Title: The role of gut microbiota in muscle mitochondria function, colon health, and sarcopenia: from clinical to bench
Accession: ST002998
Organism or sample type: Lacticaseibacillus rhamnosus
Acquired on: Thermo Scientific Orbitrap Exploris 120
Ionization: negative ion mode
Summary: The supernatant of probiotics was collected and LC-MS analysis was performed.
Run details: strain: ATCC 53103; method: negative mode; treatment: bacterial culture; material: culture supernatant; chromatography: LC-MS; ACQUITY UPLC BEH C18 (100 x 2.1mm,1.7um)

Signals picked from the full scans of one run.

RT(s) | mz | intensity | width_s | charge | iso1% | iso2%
178 | 160.1 | 3.1e7 | 3 | - | - | -
178 | 225.1 | 1.9e7 | 3 | 1 | 10 | -
178 | 329.2 | 8.2e6 | 3 | 1 | 15 | -
178 | 304.1 | 4.8e6 | 5 | - | - | -
178 | 236.1 | 3.5e6 | 3 | 1 | 15 | -
178 | 118.1 | 3.4e6 | 3 | - | - | -
178 | 181.1 | 3.1e6 | 5 | - | - | -
178 | 340.1 | 2.1e6 | 3 | - | - | -
178 | 405.2 | 2.0e6 | 4 | 1 | 20 | -
178 | 142.1 | 1.9e6 | 3 | - | - | -
178 | 211.0 | 1.7e6 | 6 | - | - | -
179 | 173.1 | 7.4e6 | 6 | - | - | -
179 | 470.3 | 1.8e6 | 3 | 1 | 26 | -
179 | 199.1 | 1.1e7 | 3 | - | - | -
179 | 379.1 | 2.3e6 | 3 | 1 | 14 | 24
179 | 262.1 | 2.2e6 | 3 | 1 | 12 | -
180 | 274.1 | 1.2e7 | 3 | 1 | 10 | -
180 | 288.2 | 9.4e6 | 7 | - | - | -
180 | 595.3 | 4.9e6 | 3 | 1 | 29 | -
180 | 235.1 | 4.6e6 | 3 | - | - | -
180 | 385.2 | 2.2e6 | 6 | 1 | 20 | 27
180 | 188.1 | 2.1e6 | 7 | - | - | -
181 | 179.1 | 5.4e7 | 9 | - | - | -
181 | 296.1 | 4.6e7 | 3 | 1 | 13 | -
181 | 298.1 | 1.7e7 | 3 | 1 | 13 | -
181 | 177.0 | 1.2e7 | 6 | - | - | -
181 | 267.1 | 9.8e6 | 3 | 1 | 12 | -
181 | 217.1 | 8.6e6 | 3 | - | - | -
181 | 349.2 | 5.6e6 | 3 | - | - | -
181 | 87.0 | 5.3e6 | 9 | - | - | -
181 | 187.1 | 3.7e6 | 3 | - | - | -
181 | 478.2 | 3.2e6 | 3 | 1 | 20 | -
181 | 375.2 | 3.1e6 | 5 | 1 | 13 | -
181 | 355.2 | 3.0e6 | 4 | 1 | 17 | -
181 | 345.2 | 2.3e6 | 3 | - | - | -
181 | 185.1 | 2.1e6 | 3 | - | - | -
181 | 257.1 | 2.1e6 | 4 | - | - | -
181 | 314.1 | 2.0e6 | 5 | - | - | -
181 | 116.1 | 1.0e8 | 3 | 1 | 5 | -
181 | 326.1 | 9.1e6 | 4 | 1 | 15 | 27
181 | 696.4 | 2.3e6 | 3 | 1 | 38 | -
181 | 260.0 | 2.0e6 | 3 | - | - | -
182 | 360.1 | 4.1e7 | 3 | 1 | 18 | -
182 | 180.1 | 2.1e7 | 3 | - | - | -
182 | 105.0 | 1.8e7 | 3 | 1 | 3 | -
182 | 146.0 | 1.1e7 | 3 | - | - | -
182 | 341.2 | 4.8e6 | 3 | 1 | 15 | -
182 | 203.1 | 2.6e6 | 3 | - | - | -
182 | 499.2 | 1.9e6 | 4 | - | - | -
183 | 128.0 | 3.2e8 | 3 | 1 | 5 | -
183 | 308.1 | 1.7e8 | 3 | 1 | 13 | 2
183 | 295.0 | 6.5e6 | 4 | - | - | -
183 | 285.1 | 1.6e6 | 5 | - | - | -
184 | 226.0 | 4.8e6 | 3 | - | - | -
185 | 252.1 | 3.4e6 | 3 | - | - | -
185 | 214.0 | 2.4e6 | 5 | - | - | -
185 | 173.1 | 1.8e6 | 5 | - | - | -
187 | 157.0 | 1.5e8 | 3 | 1 | 4 | 7
187 | 352.9 | 3.6e7 | 3 | 1 | 10 | 21
187 | 450.9 | 2.8e7 | 3 | 1 | 12 | 29
187 | 114.1 | 2.5e7 | 3 | 1 | 6 | -
187 | 212.0 | 2.0e7 | 3 | 1 | 8 | -
187 | 548.9 | 1.5e7 | 3 | 1 | 14 | -
187 | 255.0 | 1.3e7 | 3 | 1 | 7 | 15
187 | 646.9 | 9.4e6 | 3 | 1 | 16 | -
187 | 550.9 | 5.5e6 | 3 | 1 | 15 | 16
187 | 408.0 | 5.4e6 | 3 | 1 | 31 | 21
187 | 506.0 | 5.0e6 | 3 | 1 | 25 | 27
187 | 648.9 | 4.5e6 | 3 | 1 | 13 | 18
187 | 744.9 | 4.3e6 | 3 | 1 | 22 | -
187 | 603.9 | 3.4e6 | 3 | 1 | 18 | -
187 | 746.9 | 2.4e6 | 3 | - | - | -
187 | 701.9 | 2.3e6 | 3 | - | - | -
187 | 842.8 | 2.0e6 | 3 | 1 | 25 | -
187 | 310.0 | 1.7e6 | 3 | - | - | -
188 | 156.1 | 5.9e6 | 3 | - | - | -
188 | 254.1 | 2.7e6 | 2 | - | - | -
189 | 412.2 | 2.1e6 | 4 | 1 | 19 | -
189 | 253.1 | 2.1e6 | 3 | - | - | -
190 | 135.0 | 1.1e7 | 5 | 1 | 4 | 1
190 | 241.1 | 5.3e6 | 3 | - | - | -
190 | 119.0 | 3.1e6 | 3 | - | - | -
190 | 185.1 | 3.1e6 | 3 | 1 | 8 | -
190 | 149.0 | 2.8e6 | 5 | 1 | 5 | -
190 | 105.0 | 2.0e6 | 5 | 1 | 4 | -
192 | 292.1 | 2.7e6 | 9 | 1 | 13 | -
193 | 428.2 | 1.8e6 | 3 | 1 | 18 | -
193 | 173.1 | 2.4e6 | 3 | 1 | 6 | 14
193 | 363.1 | 1.8e6 | 3 | 1 | 15 | -
193 | 303.1 | 1.5e6 | 3 | - | - | -
195 | 304.0 | 2.4e6 | 3 | 1 | 10 | -
196 | 344.0 | 2.8e6 | 3 | 1 | 11 | 2
196 | 215.1 | 2.4e6 | 4 | - | - | -
197 | 171.0 | 3.7e6 | 3 | - | - | -
198 | 185.1 | 4.1e6 | 3 | 1 | 8 | -
199 | 554.3 | 3.2e6 | 3 | 1 | 28 | -
200 | 244.1 | 2.0e6 | 4 | - | - | -
200 | 200.1 | 1.8e6 | 3 | - | - | -
200 | 256.1 | 1.8e6 | 3 | 1 | 10 | -
200 | 265.1 | 1.8e6 | 3 | 1 | 12 | -
200 | 149.0 | 7.3e6 | 3 | 1 | 5 | 1
202 | 145.1 | 4.2e6 | 2 | 1 | 5 | 5
202 | 764.9 | 2.2e6 | 3 | 1 | 48 | -
202 | 765.4 | 2.0e6 | 3 | 1 | 18 | -
202 | 278.1 | 1.8e6 | 5 | 1 | 13 | -
203 | 165.0 | 5.2e6 | 3 | - | - | -
203 | 290.1 | 4.9e6 | 4 | - | - | -
203 | 819.4 | 2.0e6 | 3 | 1 | 43 | -
203 | 242.1 | 1.9e6 | 3 | 1 | 8 | -
204 | 409.2 | 3.1e6 | 3 | - | - | -
204 | 179.1 | 4.4e7 | 3 | 1 | 7 | -
205 | 261.1 | 1.0e7 | 3 | 1 | 9 | -
205 | 199.1 | 7.8e6 | 3 | - | - | -
205 | 343.1 | 2.7e6 | 3 | - | - | -
205 | 425.1 | 2.0e6 | 3 | - | - | -
206 | 170.0 | 4.6e7 | 3 | - | - | -
206 | 88.0 | 3.5e7 | 4 | - | - | -
206 | 416.1 | 1.9e7 | 3 | 1 | 12 | -
206 | 334.0 | 1.9e7 | 3 | 1 | 6 | -
206 | 252.0 | 7.2e6 | 3 | 1 | 10 | -
206 | 445.1 | 4.0e6 | 3 | - | - | -
206 | 527.1 | 4.0e6 | 3 | - | - | -
206 | 363.1 | 3.4e6 | 3 | - | - | -
206 | 609.1 | 2.6e6 | 3 | - | - | -
206 | 691.1 | 2.2e6 | 3 | - | - | -
206 | 281.1 | 1.6e6 | 2 | - | - | -
206 | 773.1 | 1.6e6 | 3 | - | - | -
206 | 498.1 | 1.3e7 | 3 | 1 | 14 | -
206 | 580.1 | 9.9e6 | 4 | 1 | 18 | -
206 | 662.1 | 8.1e6 | 4 | 1 | 17 | -
206 | 744.1 | 5.3e6 | 3 | 1 | 19 | -
207 | 387.0 | 1.3e8 | 3 | 1 | 12 | 3
207 | 305.0 | 1.2e8 | 5 | 1 | 9 | 2
207 | 469.0 | 9.6e7 | 3 | 1 | 12 | 3
207 | 551.0 | 6.5e7 | 3 | 1 | 14 | 4
207 | 223.0 | 4.3e7 | 5 | 1 | 7 | -
207 | 633.0 | 4.1e7 | 3 | 1 | 17 | 4
207 | 715.0 | 2.5e7 | 3 | 1 | 19 | 5
207 | 797.0 | 8.3e6 | 3 | 1 | 25 | -
207 | 657.0 | 6.7e6 | 4 | 1 | 19 | -
207 | 739.0 | 6.2e6 | 3 | 1 | 16 | -
207 | 821.0 | 5.2e6 | 3 | 1 | 28 | -
207 | 509.0 | 4.5e6 | 4 | 1 | 11 | -
207 | 903.0 | 4.4e6 | 3 | 1 | 30 | -
207 | 879.0 | 4.3e6 | 3 | 1 | 37 | -
207 | 124.0 | 4.3e6 | 7 | - | - | -
207 | 493.0 | 3.4e6 | 5 | - | - | -
207 | 985.0 | 2.9e6 | 3 | 1 | 36 | -
207 | 961.0 | 2.4e6 | 3 | 1 | 35 | -
207 | 826.1 | 2.3e6 | 3 | - | - | -
207 | 411.0 | 2.0e6 | 5 | - | - | -
207 | 70.3 | 1.9e6 | 3 | - | - | -
207 | 768.0 | 1.8e6 | 3 | - | - | -
207 | 850.0 | 1.8e6 | 3 | 1 | 17 | -
207 | 1067.0 | 1.8e6 | 3 | 1 | 32 | -
207 | 245.0 | 1.5e6 | 3 | - | - | -
208 | 141.0 | 2.9e8 | 6 | 1 | 5 | 1
208 | 610.1 | 5.9e6 | 3 | 1 | 17 | -
208 | 575.0 | 4.7e6 | 4 | 1 | 17 | -
208 | 427.0 | 3.8e6 | 5 | - | - | -
208 | 345.0 | 3.8e6 | 5 | - | - | -
208 | 692.1 | 3.8e6 | 3 | 1 | 17 | -
208 | 229.1 | 3.1e6 | 3 | - | - | -
208 | 171.0 | 3.0e6 | 7 | - | - | -
208 | 774.1 | 2.7e6 | 3 | - | - | -
208 | 212.1 | 1.8e6 | 5 | - | - | -
208 | 200.1 | 4.3e7 | 3 | 1 | 7 | -
208 | 446.1 | 1.1e7 | 3 | 1 | 14 | -
208 | 364.1 | 1.0e7 | 3 | 1 | 13 | -
208 | 528.1 | 8.6e6 | 3 | 1 | 15 | -
208 | 282.1 | 6.7e6 | 3 | 1 | 9 | -
208 | 181.0 | 1.9e6 | 7 | - | - | -
209 | 118.1 | 2.5e7 | 5 | 1 | 4 | -
209 | 259.1 | 1.7e7 | 3 | 1 | 8 | -
209 | 99.0 | 3.2e6 | 8 | - | - | -
210 | 552.3 | 2.4e6 | 3 | 1 | 27 | -
211 | 165.0 | 6.9e7 | 3 | 1 | 5 | 2
211 | 305.1 | 3.0e6 | 3 | - | - | -
211 | 195.1 | 2.4e6 | 3 | - | - | -
212 | 258.2 | 4.4e6 | 5 | - | - | -
212 | 225.1 | 2.0e6 | 3 | - | - | -
214 | 290.1 | 7.2e7 | 5 | 1 | 12 | 2
214 | 525.2 | 2.2e6 | 3 | 1 | 27 | 4
214 | 74.0 | 1.7e7 | 3 | - | - | -
214 | 179.1 | 1.4e7 | 3 | - | - | -
214 | 190.1 | 4.0e6 | 9 | - | - | -
214 | 259.1 | 2.5e6 | 3 | - | - | -
214 | 216.1 | 2.0e6 | 6 | - | - | -
214 | 156.0 | 1.9e6 | 3 | 1 | 11 | -
215 | 131.0 | 3.6e6 | 3 | 1 | 7 | -
215 | 202.0 | 3.1e6 | 4 | 1 | 8 | 9
215 | 370.2 | 3.1e6 | 3 | 1 | 18 | -
215 | 251.1 | 2.1e6 | 3 | - | - | -
216 | 164.0 | 3.4e7 | 3 | - | - | -
216 | 246.0 | 2.4e6 | 3 | - | - | -
216 | 542.3 | 2.3e6 | 3 | 1 | 28 | 7
216 | 100.0 | 1.7e6 | 3 | - | - | -
216 | 317.1 | 1.6e6 | 3 | 1 | 10 | -
216 | 172.1 | 1.6e6 | 3 | - | - | -
216 | 506.2 | 1.5e7 | 3 | 1 | 22 | 5
216 | 245.1 | 7.4e6 | 3 | - | - | -
216 | 632.2 | 1.7e6 | 3 | - | - | -
216 | 254.1 | 1.6e6 | 3 | - | - | -
217 | 341.1 | 6.4e6 | 3 | 1 | 12 | 11
217 | 145.0 | 5.2e6 | 3 | - | - | -
217 | 307.1 | 3.2e6 | 5 | - | - | -
217 | 401.1 | 2.0e6 | 3 | - | - | -
218 | 205.0 | 4.4e6 | 4 | 1 | 8 | -
218 | 612.3 | 1.7e6 | 3 | 1 | 31 | -
218 | 751.4 | 1.6e6 | 3 | 1 | 40 | 24
219 | 161.0 | 9.1e6 | 3 | 1 | 7 | -
219 | 497.2 | 3.3e6 | 3 | 1 | 23 | 4
220 | 195.1 | 1.7e7 | 4 | 1 | 6 | 1
220 | 187.0 | 9.0e6 | 3 | 1 | 7 | -
220 | 262.1 | 6.9e6 | 3 | 1 | 12 | -
220 | 453.2 | 2.3e6 | 3 | 1 | 21 | -
220 | 104.0 | 2.7e7 | 3 | 1 | 3 | 1
220 | 211.1 | 9.2e6 | 3 | 1 | 9 | 2
220 | 131.0 | 5.4e6 | 3 | 1 | 5 | -
221 | 103.0 | 5.2e6 | 3 | - | - | -
221 | 154.1 | 5.2e6 | 5 | 1 | 7 | -
221 | 576.2 | 3.7e6 | 3 | 1 | 26 | 6
223 | 101.0 | 4.0e7 | 3 | 1 | 5 | -
224 | 244.2 | 2.1e6 | 3 | - | - | -
225 | 280.1 | 2.6e6 | 3 | 1 | 11 | -
226 | 117.0 | 8.4e7 | 3 | 1 | 4 | 1
226 | 73.0 | 9.8e6 | 3 | - | - | -
226 | 99.0 | 2.3e6 | 3 | - | - | -
227 | 188.1 | 5.8e6 | 3 | 1 | 8 | -
227 | 103.0 | 3.5e6 | 5 | - | - | -
228 | 186.0 | 2.5e6 | 3 | 1 | 9 | -
228 | 147.0 | 5.5e7 | 2 | 1 | 6 | 1
228 | 177.0 | 1.7e7 | 9 | 1 | 7 | -
228 | 316.1 | 1.5e7 | 3 | 1 | 10 | -
228 | 242.1 | 8.2e6 | 3 | - | - | -
229 | 129.0 | 9.5e6 | 3 | - | - | -
229 | 303.1 | 3.5e6 | 3 | - | - | -
230 | 179.1 | 8.9e6 | 3 | 1 | 7 | -
230 | 239.1 | 4.3e6 | 3 | 1 | 9 | -
230 | 174.0 | 3.1e7 | 3 | 1 | 7 | 9
231 | 214.0 | 1.4e7 | 3 | 1 | 4 | 5
231 | 227.1 | 6.2e6 | 3 | 1 | 9 | -
231 | 257.1 | 3.9e6 | 3 | 1 | 10 | -
231 | 280.1 | 2.6e6 | 3 | - | - | -
231 | 376.1 | 1.6e6 | 3 | 1 | 27 | -
232 | 261.1 | 9.0e6 | 3 | 1 | 10 | -
232 | 128.0 | 6.7e6 | 3 | - | - | -
232 | 304.1 | 5.5e6 | 3 | 1 | 12 | 2
232 | 685.3 | 5.0e6 | 3 | 1 | 31 | -
232 | 527.2 | 4.2e6 | 3 | 1 | 27 | -
232 | 685.8 | 3.7e6 | 4 | 1 | 10 | -
232 | 102.1 | 3.3e6 | 3 | - | - | -
232 | 315.1 | 3.2e6 | 3 | - | - | -
232 | 407.2 | 3.2e6 | 3 | 1 | 19 | -
232 | 231.1 | 2.4e6 | 3 | - | - | -
232 | 488.2 | 1.9e6 | 3 | 1 | 21 | -
232 | 286.1 | 1.7e6 | 3 | - | - | -
232 | 332.1 | 1.7e6 | 3 | 1 | 12 | 15
232 | 243.1 | 1.0e7 | 3 | 1 | 10 | -
232 | 160.0 | 4.9e6 | 4 | - | - | -
232 | 338.1 | 4.4e6 | 3 | 1 | 16 | 4
232 | 393.2 | 3.1e6 | 3 | 1 | 14 | 9
232 | 293.1 | 1.8e6 | 5 | 1 | 11 | -
232 | 266.1 | 1.8e6 | 5 | 1 | 11 | -
234 | 275.0 | 8.6e6 | 3 | 1 | 9 | -
234 | 309.0 | 4.9e6 | 3 | 1 | 12 | 3
234 | 274.0 | 2.0e6 | 3 | - | - | -
234 | 265.1 | 1.6e6 | 3 | - | - | -
234 | 133.0 | 1.1e8 | 4 | 1 | 5 | 1
234 | 132.0 | 3.8e7 | 3 | - | - | -
234 | 115.0 | 1.0e7 | 4 | - | - | -
234 | 71.0 | 1.9e6 | 4 | - | - | -
235 | 388.1 | 1.9e6 | 3 | - | - | -
237 | 346.1 | 2.3e6 | 5 | - | - | -
237 | 163.0 | 1.9e6 | 4 | - | - | -
238 | 650.3 | 1.7e6 | 3 | 1 | 26 | -
238 | 274.1 | 1.9e6 | 3 | 1 | 11 | -
239 | 304.1 | 3.9e6 | 5 | 1 | 12 | -
240 | 190.0 | 4.3e6 | 9 | - | - | -
240 | 290.1 | 2.5e6 | 3 | 1 | 11 | -
241 | 323.0 | 5.4e6 | 3 | 1 | 10 | 2
242 | 308.1 | 4.8e6 | 4 | 1 | 13 | 5
242 | 361.1 | 1.7e6 | 7 | 1 | 15 | -
244 | 203.1 | 3.6e6 | 3 | 1 | 8 | -
245 | 294.1 | 2.1e6 | 3 | - | - | -
245 | 347.1 | 1.6e6 | 2 | 1 | 15 | -
246 | 290.1 | 1.9e6 | 6 | 1 | 11 | -
247 | 97.0 | 6.7e7 | 3 | 1 | 1 | 4
247 | 194.9 | 5.4e7 | 3 | 1 | 2 | 10
250 | 353.1 | 1.8e6 | 6 | - | - | -
251 | 322.0 | 2.8e6 | 4 | - | - | -
252 | 365.1 | 4.1e6 | 4 | 1 | 16 | 2
252 | 359.1 | 1.7e6 | 3 | 1 | 30 | -
252 | 173.0 | 2.9e6 | 3 | - | - | -
252 | 216.1 | 2.0e6 | 3 | 1 | 9 | -
253 | 274.1 | 2.1e6 | 3 | - | - | -
254 | 362.1 | 3.2e6 | 4 | 1 | 11 | -
254 | 319.1 | 3.5e6 | 5 | 1 | 13 | 3
256 | 236.0 | 2.8e6 | 3 | - | - | -
256 | 260.0 | 2.5e6 | 3 | 1 | 10 | -
256 | 276.1 | 1.9e6 | 4 | 1 | 11 | 10
256 | 262.1 | 2.5e6 | 4 | - | - | -
258 | 275.1 | 3.4e6 | 3 | - | - | -
258 | 292.1 | 2.4e6 | 3 | 1 | 26 | -
259 | 205.0 | 1.1e7 | 3 | 1 | 8 | -
259 | 546.7 | 2.9e6 | 3 | 1 | 20 | -
259 | 547.2 | 1.6e6 | 3 | - | - | -
260 | 189.0 | 2.6e6 | 3 | - | - | -
260 | 191.0 | 2.7e8 | 2 | - | - | -
260 | 779.9 | 1.6e6 | 3 | 1 | 26 | -
261 | 87.0 | 5.6e6 | 2 | - | - | -
261 | 295.0 | 2.0e6 | 3 | - | - | -
261 | 217.0 | 1.8e6 | 4 | - | - | -
262 | 191.0 | 1.0e9 | 5 | 1 | 7 | 1
262 | 111.0 | 1.0e8 | 5 | 1 | 5 | 1
262 | 173.0 | 2.4e7 | 5 | 1 | 6 | -
262 | 129.0 | 5.2e6 | 5 | - | - | -
262 | 273.0 | 3.6e6 | 4 | 1 | 19 | -
262 | 169.0 | 3.1e6 | 4 | - | - | -
262 | 405.0 | 2.0e6 | 2 | - | - | -
262 | 85.0 | 2.6e6 | 6 | - | - | -
262 | 131.0 | 1.7e6 | 5 | - | - | -
263 | 391.0 | 1.7e7 | 5 | 1 | 15 | -
264 | 407.0 | 2.0e7 | 5 | 1 | 17 | 4
264 | 390.0 | 4.7e6 | 5 | - | - | -
265 | 97.0 | 3.0e7 | 8 | - | - | -
265 | 297.0 | 6.6e6 | 5 | - | - | -
265 | 79.0 | 6.2e6 | 9 | - | - | -
265 | 176.9 | 6.0e6 | 5 | - | - | -
265 | 194.9 | 4.9e6 | 5 | - | - | -
265 | 296.0 | 1.6e6 | 5 | - | - | -
269 | 259.0 | 6.7e6 | 3 | 1 | 7 | -
271 | 762.3 | 2.9e6 | 3 | 1 | 25 | -
271 | 762.8 | 1.7e6 | 3 | 1 | 15 | -
273 | 407.0 | 3.8e7 | 3 | 1 | 15 | 4
273 | 203.0 | 3.3e7 | 3 | 1 | 4 | -
273 | 233.0 | 6.6e6 | 3 | - | - | -
273 | 203.5 | 4.4e6 | 3 | - | - | -
273 | 222.0 | 4.3e6 | 3 | - | - | -
273 | 200.0 | 3.8e6 | 3 | 1 | 14 | -
273 | 214.0 | 3.3e6 | 3 | - | - | -
273 | 313.0 | 2.7e6 | 3 | - | - | -
273 | 217.0 | 2.5e6 | 4 | - | - | -
273 | 295.0 | 1.6e6 | 3 | - | - | -
273 | 426.0 | 1.6e6 | 2 | - | - | -
288 | 173.1 | 3.8e7 | 5 | 1 | 7 | -
288 | 307.2 | 1.4e7 | 6 | 1 | 14 | 2
289 | 131.1 | 6.7e6 | 5 | - | - | -
289 | 521.3 | 2.0e6 | 5 | 1 | 22 | -
290 | 619.3 | 1.8e6 | 7 | 1 | 28 | 7
293 | 145.1 | 3.1e7 | 4 | 1 | 7 | -
293 | 177.0 | 1.9e6 | 48 | 1 | 7 | -
299 | 191.0 | 7.3e7 | 14 | - | - | -
305 | 295.0 | 2.0e6 | 8 | - | - | -
307 | 191.0 | 7.3e7 | 10 | - | - | -
309 | 191.0 | 6.9e7 | 4 | - | - | -
311 | 295.0 | 3.6e6 | 7 | 1 | 8 | 3
315 | 295.0 | 3.4e6 | 3 | - | - | -
315 | 191.0 | 4.4e7 | 8 | - | - | -
317 | 295.0 | 2.7e6 | 3 | - | - | -
